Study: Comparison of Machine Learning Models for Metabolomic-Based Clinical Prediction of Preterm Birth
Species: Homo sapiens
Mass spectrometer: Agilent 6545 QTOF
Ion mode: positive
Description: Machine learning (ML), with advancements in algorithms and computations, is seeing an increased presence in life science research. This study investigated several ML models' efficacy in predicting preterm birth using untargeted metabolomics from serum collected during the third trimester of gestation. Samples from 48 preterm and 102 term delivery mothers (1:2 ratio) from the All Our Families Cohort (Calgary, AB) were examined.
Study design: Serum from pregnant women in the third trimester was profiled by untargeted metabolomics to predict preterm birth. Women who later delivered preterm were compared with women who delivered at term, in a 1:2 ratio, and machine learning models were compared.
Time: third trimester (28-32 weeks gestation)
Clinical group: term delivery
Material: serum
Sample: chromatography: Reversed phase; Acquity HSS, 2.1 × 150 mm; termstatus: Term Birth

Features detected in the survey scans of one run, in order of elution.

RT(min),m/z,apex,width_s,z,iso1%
0.10,115.931,2.6e2,3,-,-
0.15,73.945,3.9e2,14,-,-
0.16,103.955,3.0e2,9,-,-
0.19,97.932,3.7e2,10,-,-
0.19,117.935,3.2e2,4,-,-
0.19,231.908,3.1e2,4,-,-
0.20,90.948,2.9e2,2,-,-
0.20,106.943,2.8e2,4,-,-
0.21,224.127,3.1e2,5,-,-
0.21,114.966,3.0e2,9,-,-
0.22,71.929,3.3e2,8,-,-
0.24,180.989,3.2e2,10,-,-
0.28,64.016,3.0e2,9,-,-
0.28,188.918,3.1e2,3,-,-
0.30,192.941,2.6e2,3,-,-
0.34,88.952,3.7e2,3,-,-
0.36,64.015,3.2e2,4,-,-
0.37,103.955,3.9e2,12,-,-
0.38,193.997,3.2e2,7,-,-
0.39,73.945,3.0e2,3,-,-
0.41,88.952,3.7e2,12,-,-
0.43,223.987,3.1e2,6,-,-
0.45,154.966,3.2e2,3,-,-
0.46,194.117,3.8e2,7,-,-
0.46,183.987,3.1e2,13,-,-
0.47,73.945,3.7e2,3,-,-
0.47,188.918,3.4e2,7,-,-
0.51,97.932,3.1e2,10,-,-
0.53,114.966,3.5e2,17,-,-
0.56,223.987,3.0e2,5,-,-
0.58,73.945,2.8e2,6,-,-
0.59,103.955,3.0e2,4,-,-
0.60,64.016,3.1e2,5,-,-
0.60,105.935,3.0e2,10,-,-
0.60,193.997,2.8e2,7,-,-
0.64,159.964,3.3e2,10,-,-
0.66,231.907,3.0e2,3,-,-
0.67,77.998,4.7e2,16,-,-
0.67,70.991,3.7e2,10,-,-
0.67,114.966,2.7e2,5,-,-
